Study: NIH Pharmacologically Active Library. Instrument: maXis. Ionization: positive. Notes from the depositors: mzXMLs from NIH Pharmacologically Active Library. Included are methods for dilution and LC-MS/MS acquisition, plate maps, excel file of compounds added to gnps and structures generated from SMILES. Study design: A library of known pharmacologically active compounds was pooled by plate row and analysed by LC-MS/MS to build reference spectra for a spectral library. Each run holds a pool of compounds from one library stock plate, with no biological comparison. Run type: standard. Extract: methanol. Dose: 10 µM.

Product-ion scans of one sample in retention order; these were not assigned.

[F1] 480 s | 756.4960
94.0640 (60%) 215.0810 (16%) 322.0006 (14%) 335.0632 (22%) 430.2898 (14%) 495.2635 (30%) 532.1913 (14%) 535.2829 (20%) 570.3618 (15%) 590.4231 (14%) 595.2062 (14%) 607.2361 (14%) 608.4023 (16%) 614.3835 (14%) 639.2935 (16%) 642.4175 (14%) 643.3561 (14%) 657.3449 (14%) 662.4440 (14%) 685.4376 (100%) 686.4366 (77%) 687.4355 (20%) 689.4273 (15%) 691.9219 (16%) 693.9010 (15%) 694.9047 (14%) 696.3410 (35%) 711.3655 (17%) 711.3718 (24%) 712.3851 (66%) 713.3810 (20%) 740.8519 (14%) 752.4722 (14%) 753.2608 (15%) 753.4957 (15%) 754.3647 (16%)

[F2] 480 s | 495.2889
137.0014 (55%) 147.1177 (68%) 149.1331 (66%) 158.9590 (79%) 161.1345 (59%) 169.1578 (88%) 181.0985 (55%) 184.1217 (82%) 212.1429 (77%) 215.1832 (79%) 256.0345 (100%) 256.1396 (54%) 260.7858 (66%) 267.8040 (62%) 268.0223 (77%) 269.0824 (68%) 305.0851 (50%) 308.1417 (66%) 309.1137 (55%) 320.2101 (66%) 328.2343 (62%) 354.1788 (84%) 359.8047 (100%) 395.1989 (50%) 405.1327 (50%) 407.2105 (59%) 408.3077 (80%) 418.4609 (52%) 452.3105 (82%) 455.7160 (59%) 466.3916 (52%) 476.3347 (57%) 493.2184 (64%) 493.2735 (82%) 493.3258 (57%) 493.3761 (50%)

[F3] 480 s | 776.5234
109.0750 (16%) 110.0771 (19%) 111.0683 (12%) 114.0584 (18%) 114.0910 (36%) 115.0945 (26%) 118.0832 (13%) 194.8526 (13%) 219.1664 (13%) 256.2543 (15%) 281.1381 (14%) 384.1435 (16%) 439.2087 (31%) 440.2013 (21%) 441.2076 (13%) 462.9635 (12%) 495.2609 (100%) 496.2653 (33%) 499.4581 (13%) 518.8229 (13%) 525.3398 (14%) 551.3278 (36%) 552.3132 (14%) 552.3552 (30%) 590.0701 (17%) 607.3835 (56%) 608.4003 (29%) 608.8895 (12%) 663.4586 (37%) 665.4406 (18%) 686.4517 (12%) 690.8914 (16%) 773.5008 (14%) 773.5377 (12%) 773.6415 (21%) 774.8378 (17%)

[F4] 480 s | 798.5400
52.0493 (6%) 76.9518 (7%) 98.0766 (6%) 107.0776 (7%) 108.0910 (6%) 120.0771 (6%) 121.0874 (15%) 133.0741 (8%) 134.0964 (6%) 135.1024 (6%) 136.0188 (7%) 136.0781 (6%) 136.1117 (100%) 137.1089 (42%) 139.0616 (6%) 187.0337 (7%) 311.1151 (6%) 388.1088 (8%) 413.2652 (10%) 438.2743 (6%) 440.1931 (6%) 464.2663 (7%) 495.0597 (6%) 495.2632 (9%) 521.2966 (7%) 551.3351 (10%) 607.3942 (9%) 608.3874 (6%) 685.4335 (7%) 695.9282 (7%) 741.5022 (6%) 794.5861 (6%) 795.5250 (7%) 796.5129 (10%) 796.5268 (6%) 797.0061 (6%)

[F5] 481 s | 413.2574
119.0856 (38%) 123.1458 (26%) 148.1167 (34%) 167.0420 (30%) 171.0037 (58%) 173.1394 (45%) 176.1590 (29%) 186.1233 (40%) 189.0134 (100%) 196.9683 (40%) 200.1196 (32%) 203.1806 (34%) 208.0696 (33%) 212.1433 (56%) 217.1559 (28%) 218.1485 (24%) 226.2148 (34%) 258.1796 (45%) 293.2266 (38%) 301.1362 (67%) 314.2762 (33%) 328.1051 (25%) 369.1414 (27%) 377.2968 (29%) 410.3259 (35%) 411.2779 (43%) 411.3183 (39%) 413.2629 (70%)

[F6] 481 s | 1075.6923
301.1408 (6%) 413.2646 (49%) 414.2684 (12%) 415.2700 (3%) 685.4343 (100%) 686.4369 (53%) 687.4364 (13%)

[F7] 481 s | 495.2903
84.9748 (83%) 107.0857 (92%) 109.0742 (69%) 149.1285 (68%) 161.8683 (49%) 189.8976 (39%) 190.9413 (63%) 191.1394 (68%) 204.1464 (66%) 233.2346 (61%) 235.1261 (66%) 256.1401 (63%) 262.1541 (90%) 265.1792 (56%) 272.2460 (75%) 274.8037 (76%) 288.9310 (66%) 304.8111 (64%) 305.1274 (68%) 318.7964 (71%) 327.2476 (31%) 336.7746 (63%) 336.8002 (51%) 343.1712 (66%) 350.8348 (47%) 377.3973 (54%) 381.7987 (73%) 439.3382 (53%) 441.8031 (92%) 469.4191 (53%) 490.3289 (71%) 492.7383 (56%) 493.2218 (80%) 493.3498 (100%)

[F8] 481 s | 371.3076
101.0607 (100%) 102.0567 (24%) 111.0449 (97%) 112.0418 (33%) 113.1315 (35%) 118.9849 (31%) 124.1484 (22%) 129.0546 (36%) 131.0000 (8%) 132.0797 (39%) 135.1193 (37%) 196.1079 (33%) 197.0903 (8%) 242.2012 (23%) 247.1482 (26%) 257.1253 (19%) 266.1981 (23%) 325.3134 (29%) 346.1717 (26%) 353.1938 (12%) 368.4236 (28%) 369.4244 (35%)

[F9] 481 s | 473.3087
110.1098 (10%) 137.0343 (15%) 147.1121 (14%) 154.0071 (11%) 155.0909 (13%) 160.1258 (14%) 170.0913 (12%) 173.0379 (24%) 201.1684 (10%) 208.9836 (10%) 209.0613 (9%) 213.1243 (15%) 213.2580 (10%) 217.2410 (8%) 238.1665 (9%) 249.0686 (100%) 250.0689 (12%) 251.0813 (9%) 267.0656 (11%) 282.0570 (11%) 294.0452 (10%) 295.8226 (9%) 305.1290 (46%) 306.1386 (23%) 307.1228 (13%) 346.2384 (14%) 348.4121 (11%) 357.3442 (8%) 358.1272 (7%) 361.1915 (54%) 362.1999 (45%) 417.2706 (11%) 419.2560 (8%) 471.3558 (18%) 471.4611 (8%)

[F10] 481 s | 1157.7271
163.1471 (5%) 200.1084 (5%) 228.2250 (5%) 248.2289 (5%) 343.3298 (5%) 405.1494 (4%) 426.1635 (5%) 432.7838 (5%) 439.1906 (4%) 441.4350 (4%) 442.6695 (5%) 452.6711 (5%) 457.2263 (4%) 473.3385 (6%) 477.9093 (5%) 495.3005 (100%) 496.3022 (34%) 497.3025 (9%) 497.3775 (6%) 497.4314 (5%) 498.3914 (6%) 499.3999 (12%) 500.4603 (4%) 551.3227 (8%) 553.3408 (4%) 555.8250 (5%) 607.3912 (6%) 663.4376 (5%) 670.2738 (5%) 682.3757 (5%) 685.4346 (99%) 685.5656 (6%) 686.4346 (59%) 687.4450 (24%) 689.6271 (4%) 692.4263 (5%)

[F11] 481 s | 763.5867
100.0757 (22%) 100.1123 (30%) 102.1334 (21%) 117.0927 (25%) 121.0367 (29%) 158.9417 (17%) 193.1701 (17%) 284.1904 (28%) 383.1415 (29%) 393.2961 (100%) 429.7870 (20%) 433.2642 (22%) 434.2632 (36%) 443.2057 (20%) 467.3018 (21%) 495.2642 (39%) 496.2337 (23%) 496.2772 (61%) 551.3280 (32%) 552.3116 (34%) 552.3375 (26%) 553.3370 (20%) 592.2972 (24%) 607.3886 (29%) 608.2823 (21%) 608.4059 (36%) 649.2623 (17%) 706.7772 (18%) 707.3065 (20%) 721.5106 (17%) 725.3750 (25%) 726.3777 (38%) 741.4438 (26%) 758.9540 (20%) 761.2203 (19%) 761.9728 (23%)

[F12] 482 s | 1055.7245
149.0231 (12%) 393.2966 (56%) 394.2997 (12%) 495.2603 (4%) 685.4349 (100%) 686.4382 (44%) 687.4402 (10%) 688.4445 (3%)

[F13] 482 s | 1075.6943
301.1436 (14%) 411.3087 (6%) 413.2670 (57%) 413.3327 (5%) 414.2693 (9%) 414.3803 (6%) 415.2810 (4%) 416.3133 (3%) 417.3183 (4%) 417.3633 (3%) 685.4330 (100%) 686.4367 (48%) 686.6113 (3%) 687.4390 (16%) 688.4500 (4%)

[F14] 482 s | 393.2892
45.9808 (10%) 93.9155 (9%) 96.9016 (8%) 109.0140 (10%) 121.0295 (17%) 122.0417 (6%) 123.0332 (8%) 124.1196 (5%) 149.0232 (100%) 149.0654 (8%) 150.0273 (22%) 150.8740 (6%) 151.0208 (6%) 203.1467 (5%) 205.2058 (5%) 224.1541 (5%) 225.1475 (7%) 250.9932 (7%) 269.0243 (7%) 276.1551 (9%) 281.1821 (10%) 310.1547 (8%) 345.1358 (6%) 351.1334 (5%) 376.0880 (5%) 379.3295 (5%) 391.1781 (6%) 391.3120 (5%)

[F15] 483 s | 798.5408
64.0916 (4%) 73.8977 (4%) 107.0705 (5%) 110.0410 (5%) 120.0795 (4%) 121.0871 (5%) 131.0707 (4%) 133.0737 (8%) 134.0935 (10%) 136.0241 (5%) 136.0621 (4%) 136.1106 (100%) 136.8201 (5%) 137.1117 (11%) 138.0934 (8%) 138.1152 (4%) 142.1204 (4%) 252.8856 (4%) 400.8304 (4%) 439.1954 (6%) 440.1973 (6%) 465.7611 (5%) 467.7908 (4%) 495.2549 (5%) 550.2507 (5%) 552.3250 (4%) 607.3898 (4%) 621.4304 (5%) 650.3586 (4%) 664.4384 (4%) 666.4459 (4%) 685.4655 (5%) 686.4307 (4%) 795.5534 (5%) 796.5516 (6%)

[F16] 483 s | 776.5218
86.0442 (33%) 101.9502 (23%) 102.1151 (31%) 108.0808 (20%) 114.0931 (27%) 116.1063 (26%) 118.1246 (26%) 133.0836 (26%) 164.9803 (25%) 299.1769 (22%) 347.2265 (21%) 365.3769 (26%) 372.2226 (20%) 383.1887 (29%) 384.1511 (25%) 436.8930 (21%) 439.1920 (62%) 467.3087 (20%) 495.2642 (89%) 496.2640 (34%) 498.2768 (20%) 530.0596 (23%) 551.3243 (100%) 552.3302 (62%) 553.3376 (23%) 607.3790 (73%) 608.3776 (28%) 609.3828 (21%) 663.4460 (75%) 664.4538 (22%) 679.4936 (24%) 693.4799 (22%) 707.4340 (20%) 749.8359 (20%) 758.0172 (32%) 774.4882 (25%)

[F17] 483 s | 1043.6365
380.3011 (6%) 383.2744 (8%) 385.2649 (9%) 385.2921 (7%) 423.1695 (8%) 476.1691 (6%) 535.2985 (12%) 536.3099 (8%) 552.1664 (7%) 591.3568 (11%) 592.3677 (7%) 607.3951 (6%) 608.2457 (10%) 610.2511 (8%) 647.4196 (59%) 648.4272 (24%) 649.4209 (7%) 650.2958 (8%) 662.4462 (12%) 663.4418 (9%) 664.3107 (12%) 666.2786 (10%) 666.3239 (10%) 691.4106 (100%) 691.9124 (71%) 692.4152 (70%) 692.9174 (28%) 693.4175 (44%) 693.9104 (12%) 701.4091 (8%) 704.3502 (10%) 720.3808 (30%) 721.3793 (10%) 722.3857 (18%) 723.3818 (6%) 753.3503 (6%)

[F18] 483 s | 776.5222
99.0787 (17%) 108.0810 (16%) 109.0737 (42%) 113.1041 (20%) 114.0935 (36%) 115.1239 (18%) 116.1085 (19%) 118.0835 (18%) 225.1027 (17%) 321.9798 (19%) 322.2549 (21%) 383.1363 (22%) 404.3967 (15%) 437.2216 (17%) 439.2003 (71%) 440.1997 (82%) 441.2219 (20%) 448.3031 (16%) 475.3892 (17%) 495.2615 (100%) 496.2682 (49%) 517.3470 (15%) 551.3268 (42%) 552.3330 (56%) 553.3879 (17%) 592.7916 (16%) 606.5803 (18%) 607.3859 (76%) 608.3878 (58%) 609.3944 (29%) 663.4402 (36%) 664.4299 (17%) 685.4156 (27%) 693.9882 (16%) 757.0089 (26%) 775.0056 (24%)

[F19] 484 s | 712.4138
173.1316 (38%) 310.2562 (36%) 319.9900 (47%) 328.0800 (50%) 332.1773 (41%) 383.1496 (41%) 426.0856 (36%) 427.7676 (40%) 439.2028 (100%) 441.2052 (36%) 495.2576 (53%) 496.2128 (48%) 496.2733 (70%) 535.4989 (38%) 552.3313 (35%) 553.2988 (36%) 553.3409 (52%) 592.3652 (37%) 594.2318 (39%) 601.3464 (36%) 607.3776 (37%) 608.2531 (38%) 610.2280 (42%) 632.2547 (41%) 647.4251 (69%) 648.4139 (84%) 651.2909 (40%) 664.4176 (38%) 664.9821 (35%) 669.4498 (69%) 669.5168 (48%) 670.4595 (38%) 687.4654 (46%) 699.4257 (38%) 709.4127 (37%) 709.7084 (49%)

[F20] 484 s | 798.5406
64.0438 (7%) 94.0640 (6%) 106.0645 (5%) 107.0744 (6%) 124.1595 (6%) 133.0743 (6%) 134.0986 (25%) 135.9530 (5%) 136.1111 (100%) 136.9108 (5%) 137.0762 (7%) 137.1080 (50%) 138.0187 (5%) 138.0520 (5%) 138.0979 (6%) 205.1373 (6%) 414.2502 (7%) 436.7556 (6%) 439.1963 (11%) 440.1967 (13%) 495.2718 (7%) 495.3123 (7%) 551.3148 (7%) 552.2880 (5%) 608.3779 (5%) 663.4364 (9%) 665.4543 (5%) 685.4130 (11%) 760.3477 (5%) 794.5030 (5%) 795.0607 (6%) 795.5129 (11%) 795.5613 (6%) 796.5509 (7%)

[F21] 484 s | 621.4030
93.9058 (53%) 122.0989 (36%) 127.0370 (23%) 133.0951 (41%) 168.9356 (45%) 186.9474 (35%) 242.9452 (27%) 258.1669 (40%) 282.0638 (28%) 331.2094 (22%) 368.1249 (22%) 371.1135 (30%) 425.3628 (32%) 447.2923 (26%) 448.2020 (29%) 455.2029 (42%) 455.7084 (28%) 468.4021 (31%) 473.3040 (14%) 473.8152 (20%) 511.2669 (40%) 512.2485 (24%) 533.2398 (34%) 562.1686 (29%) 570.4005 (16%) 578.1800 (51%) 579.3265 (38%) 606.5264 (54%) 618.0311 (30%) 618.3676 (33%) 618.4153 (36%) 618.4864 (28%) 619.2440 (11%) 619.4083 (100%) 619.6155 (9%) 619.8583 (18%)

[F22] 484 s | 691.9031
165.0927 (24%) 207.2064 (15%) 239.1597 (28%) 307.1020 (21%) 313.1799 (17%) 403.2328 (17%) 413.2843 (20%) 439.1882 (36%) 445.0640 (20%) 445.2824 (17%) 489.4216 (12%) 495.2567 (23%) 496.2793 (17%) 518.3842 (22%) 524.8118 (17%) 530.3986 (14%) 531.2882 (22%) 551.3139 (35%) 552.2973 (13%) 581.3334 (12%) 595.4940 (17%) 607.3536 (16%) 621.4004 (17%) 622.4158 (16%) 634.2321 (15%) 645.5352 (14%) 650.9118 (18%) 655.3983 (21%) 661.9521 (19%) 664.4362 (14%) 665.3414 (15%) 674.9146 (19%) 687.4365 (40%) 688.4358 (100%) 689.0629 (13%) 689.4510 (61%)

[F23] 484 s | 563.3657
121.0980 (47%) 149.1261 (43%) 159.1174 (51%) 175.0171 (31%) 184.9521 (44%) 224.9444 (36%) 237.1448 (41%) 248.1412 (65%) 283.7075 (28%) 303.3049 (39%) 369.0764 (52%) 372.2186 (32%) 373.1831 (38%) 377.1539 (51%) 385.3774 (33%) 398.2165 (67%) 408.2362 (53%) 453.9510 (32%) 464.7220 (28%) 475.3501 (31%) 477.3875 (49%) 498.3122 (15%) 507.3949 (63%) 516.3425 (26%) 521.3749 (36%) 522.1751 (31%) 522.9668 (41%) 533.5202 (36%) 560.1129 (25%) 560.3815 (52%) 561.3459 (67%) 561.3989 (100%) 561.4515 (56%) 561.5034 (90%)

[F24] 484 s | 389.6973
121.0236 (24%) 132.1667 (9%) 149.0194 (100%) 149.0411 (27%) 167.0498 (25%) 172.1195 (22%) 174.1308 (29%) 184.1032 (20%) 191.1505 (30%) 193.0816 (22%) 198.0527 (29%) 205.1116 (19%) 222.1293 (24%) 246.0668 (27%) 278.0833 (24%) 302.0376 (25%) 308.0829 (24%) 352.6753 (22%)

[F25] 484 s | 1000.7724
133.9483 (11%) 215.1515 (12%) 256.9148 (10%) 272.1443 (13%) 289.0935 (10%) 297.9730 (11%) 333.2447 (11%) 335.2588 (10%) 338.2703 (12%) 338.3372 (16%) 339.1458 (11%) 340.0591 (13%) 340.2316 (10%) 340.3182 (11%) 342.2859 (23%) 417.2127 (10%) 439.2074 (14%) 440.2029 (19%) 441.2219 (12%) 468.1264 (15%) 495.0563 (13%) 495.2654 (100%) 496.2619 (31%) 551.3289 (64%) 552.3265 (20%) 602.6014 (11%) 607.3909 (50%) 608.3947 (36%) 663.4437 (29%) 664.4225 (24%) 664.4594 (15%) 686.4583 (15%) 996.6196 (14%) 997.9585 (11%) 998.7066 (11%) 999.2039 (11%)

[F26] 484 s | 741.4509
155.0662 (43%) 216.0985 (35%) 236.8292 (41%) 295.1590 (31%) 323.1845 (52%) 326.1037 (30%) 327.0569 (30%) 328.0836 (32%) 347.1761 (34%) 349.8924 (48%) 380.2293 (39%) 383.1262 (68%) 384.1125 (30%) 423.1367 (37%) 439.2033 (72%) 495.2512 (100%) 496.2611 (94%) 526.8383 (32%) 551.3302 (56%) 552.3327 (49%) 553.3315 (61%) 557.4734 (30%) 563.3632 (32%) 591.2855 (31%) 607.3695 (56%) 608.3867 (49%) 611.5808 (33%) 663.4470 (30%) 664.4843 (31%) 679.4415 (32%) 685.4272 (65%) 686.3932 (31%) 686.4359 (98%) 726.7114 (35%) 737.4281 (31%) 738.5044 (34%)

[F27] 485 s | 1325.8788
439.2038 (9%) 495.2644 (100%) 496.2671 (32%) 497.2722 (8%) 551.3265 (88%) 552.3292 (33%) 553.3315 (7%) 607.3891 (75%) 608.3896 (29%) 609.3937 (9%) 663.4503 (89%) 664.4559 (44%) 665.4547 (12%)

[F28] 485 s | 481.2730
101.9882 (16%) 121.0978 (42%) 123.1169 (49%) 155.0858 (52%) 173.1287 (32%) 191.1584 (29%) 262.1247 (40%) 280.7512 (25%) 292.2080 (31%) 294.0243 (31%) 302.1547 (43%) 309.2433 (25%) 311.2627 (42%) 313.3732 (32%) 314.3922 (34%) 327.1319 (34%) 372.8019 (24%) 378.3099 (40%) 393.2047 (50%) 403.4799 (37%) 405.1368 (29%) 407.0620 (33%) 409.2133 (31%) 441.2588 (19%) 475.9585 (36%) 479.3456 (15%) 481.2775 (100%)

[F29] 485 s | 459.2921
91.0556 (8%) 95.0529 (16%) 109.1115 (7%) 121.0984 (8%) 127.0502 (6%) 131.0841 (9%) 143.9172 (5%) 147.1161 (30%) 148.1213 (6%) 159.0193 (8%) 160.0223 (8%) 161.9188 (5%) 173.1313 (9%) 185.1170 (10%) 188.1133 (8%) 217.0399 (7%) 234.9762 (6%) 235.0505 (100%) 235.2845 (5%) 236.0524 (9%) 237.0616 (7%) 250.1483 (8%) 265.1691 (9%) 291.1123 (58%) 292.1230 (12%) 293.1376 (8%) 330.3112 (5%) 345.9417 (7%) 347.1736 (38%) 348.1789 (14%) 349.1886 (6%) 357.1706 (5%) 417.8587 (7%) 442.2879 (6%) 443.3559 (7%) 457.3207 (6%)

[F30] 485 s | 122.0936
106.0632 (50%) 107.0444 (38%) 107.0707 (100%) 122.0965 (43%)
